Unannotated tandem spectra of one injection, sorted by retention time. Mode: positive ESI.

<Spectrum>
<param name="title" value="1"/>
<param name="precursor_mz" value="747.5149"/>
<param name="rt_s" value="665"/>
<mass_to_charge>95.086 123.119 125.000 184.074 185.079 239.239 265.250 313.267 575.503 576.509 577.514 578.529 579.521 605.547 709.377 744.582 745.582</mass_to_charge>
<i>35 77 34 1000 90 57 39 43 347 110 203 50 38 70 183 99 35</i>
</Spectrum>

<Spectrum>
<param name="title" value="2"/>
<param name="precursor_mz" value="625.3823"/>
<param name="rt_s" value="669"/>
<mass_to_charge>393.973 455.988 475.994 477.989 540.006 541.009 558.018 622.029 623.032</mass_to_charge>
<i>34 33 32 44 130 23 47 1000 281</i>
</Spectrum>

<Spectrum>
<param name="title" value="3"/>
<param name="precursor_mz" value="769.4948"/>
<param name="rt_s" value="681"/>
<mass_to_charge>184.073 195.003 575.510 577.522 578.517 631.567</mass_to_charge>
<i>632 1000 55 131 79 52</i>
</Spectrum>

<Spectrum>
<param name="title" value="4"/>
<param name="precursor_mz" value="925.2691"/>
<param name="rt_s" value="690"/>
<mass_to_charge>73.048 147.066 149.045 221.084 223.065 224.066 225.041 267.000 281.052 282.049 285.011 286.010 297.083 299.062 300.062 301.059 341.019 342.019 343.016 355.071 356.072 357.069 358.070 359.030 360.028 361.029 371.101 372.103 373.097 415.036 429.090 430.089 431.089 445.120 446.120 447.120</mass_to_charge>
<i>43 36 77 37 186 55 37 81 161 56 94 33 57 220 35 57 183 59 44 1000 318 216 51 256 85 45 391 106 86 46 329 136 96 116 58 46</i>
</Spectrum>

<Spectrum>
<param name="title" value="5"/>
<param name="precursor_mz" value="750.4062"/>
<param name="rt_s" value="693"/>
<mass_to_charge>575.501 576.504 577.516 695.348 709.380 710.382 711.383 712.383 713.381</mass_to_charge>
<i>56 20 81 20 1000 436 478 144 40</i>
</Spectrum>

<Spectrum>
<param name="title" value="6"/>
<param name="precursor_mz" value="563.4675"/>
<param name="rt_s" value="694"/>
<mass_to_charge>111.047 153.053 181.050 181.124 191.106 209.118 210.121 219.113 237.113 238.116 265.182 282.279 293.170 310.314 508.408 560.519 561.399</mass_to_charge>
<i>26 60 66 20 80 1000 109 28 580 87 26 63 31 63 23 28 81</i>
</Spectrum>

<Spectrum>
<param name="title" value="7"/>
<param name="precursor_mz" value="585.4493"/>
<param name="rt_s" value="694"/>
<mass_to_charge>165.049 237.107 251.090 327.348 529.380 585.449</mass_to_charge>
<i>24 36 37 21 64 1000</i>
</Spectrum>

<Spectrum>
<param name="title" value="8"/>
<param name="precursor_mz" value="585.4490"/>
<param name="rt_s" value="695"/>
<mass_to_charge>529.384 558.015 582.374 585.452</mass_to_charge>
<i>64 75 34 1000</i>
</Spectrum>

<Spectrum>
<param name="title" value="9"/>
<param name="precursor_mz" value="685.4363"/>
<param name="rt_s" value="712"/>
<mass_to_charge>685.437</mass_to_charge>
<i>1000</i>
</Spectrum>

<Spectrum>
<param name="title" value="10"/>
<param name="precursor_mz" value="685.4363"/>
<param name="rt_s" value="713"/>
<mass_to_charge>685.437</mass_to_charge>
<i>1000</i>
</Spectrum>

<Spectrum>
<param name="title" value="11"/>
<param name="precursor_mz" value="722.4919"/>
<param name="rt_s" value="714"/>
<mass_to_charge>439.204 495.266 496.270 551.330 552.334 607.394 608.394 663.452 664.459 685.436 686.440</mass_to_charge>
<i>23 103 30 103 41 91 42 69 35 1000 307</i>
</Spectrum>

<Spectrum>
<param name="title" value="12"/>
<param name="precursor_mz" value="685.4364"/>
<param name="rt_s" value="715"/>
<mass_to_charge>685.436</mass_to_charge>
<i>1000</i>
</Spectrum>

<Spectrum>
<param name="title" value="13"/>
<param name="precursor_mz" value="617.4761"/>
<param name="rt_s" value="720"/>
<mass_to_charge>287.952 288.934 289.942 291.942 311.947 331.953 332.936 351.962 391.980 393.969 395.970 413.975 415.969 416.976 455.991 457.982 475.994 477.987 540.005 558.017 559.520 560.520 561.518 615.454 615.579</mass_to_charge>
<i>49 34 58 54 36 34 30 48 35 74 65 66 89 35 117 65 122 207 517 134 1000 397 49 63 61</i>
</Spectrum>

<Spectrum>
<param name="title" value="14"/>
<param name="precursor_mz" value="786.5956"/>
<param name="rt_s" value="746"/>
<mass_to_charge>123.041 146.982 184.074 185.075 187.039 600.505 783.573 784.579 786.598</mass_to_charge>
<i>71 92 1000 50 57 86 94 57 102</i>
</Spectrum>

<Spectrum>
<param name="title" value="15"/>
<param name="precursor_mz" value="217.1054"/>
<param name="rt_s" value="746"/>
<mass_to_charge>94.901 126.969 133.930 135.926 217.105</mass_to_charge>
<i>103 45 104 67 1000</i>
</Spectrum>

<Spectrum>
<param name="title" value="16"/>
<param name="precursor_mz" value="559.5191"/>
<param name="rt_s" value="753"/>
<mass_to_charge>123.041 279.128 559.517</mass_to_charge>
<i>63 52 1000</i>
</Spectrum>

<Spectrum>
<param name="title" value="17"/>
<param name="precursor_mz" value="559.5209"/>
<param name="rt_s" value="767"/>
<mass_to_charge>181.082 293.174 557.385 559.519</mass_to_charge>
<i>106 62 70 1000</i>
</Spectrum>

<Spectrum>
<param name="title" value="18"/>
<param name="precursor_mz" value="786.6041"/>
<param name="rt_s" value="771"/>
<mass_to_charge>86.097 123.042 146.982 184.074 185.077 187.039 600.516 724.502 783.591 786.611</mass_to_charge>
<i>99 67 127 1000 106 101 52 74 79 133</i>
</Spectrum>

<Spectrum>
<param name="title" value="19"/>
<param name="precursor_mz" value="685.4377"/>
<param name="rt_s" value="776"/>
<mass_to_charge>251.119 683.432 683.627 685.437</mass_to_charge>
<i>38 38 42 1000</i>
</Spectrum>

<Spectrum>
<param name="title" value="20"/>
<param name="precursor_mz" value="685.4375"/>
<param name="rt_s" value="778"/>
<mass_to_charge>123.042 217.107 221.115 393.191 683.435 685.439</mass_to_charge>
<i>40 40 35 35 76 1000</i>
</Spectrum>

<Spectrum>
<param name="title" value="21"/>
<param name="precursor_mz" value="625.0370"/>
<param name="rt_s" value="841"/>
<mass_to_charge>393.971 455.987 475.994 477.990 540.006 558.017 622.029 623.031</mass_to_charge>
<i>25 21 27 39 112 36 1000 176</i>
</Spectrum>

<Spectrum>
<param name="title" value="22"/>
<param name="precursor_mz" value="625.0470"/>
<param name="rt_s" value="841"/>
<mass_to_charge>393.975 455.993 476.000 477.996 540.014 558.024 622.037 623.039</mass_to_charge>
<i>28 27 26 49 131 41 1000 183</i>
</Spectrum>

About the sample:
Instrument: maXis
Sample: a blank or control run
Material: food
Extract: ethanol
Method: C18 RP-UPLC, Bruker maXis Impact QTOF
Data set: ONR - Human Diet - QTOF
Tags: food
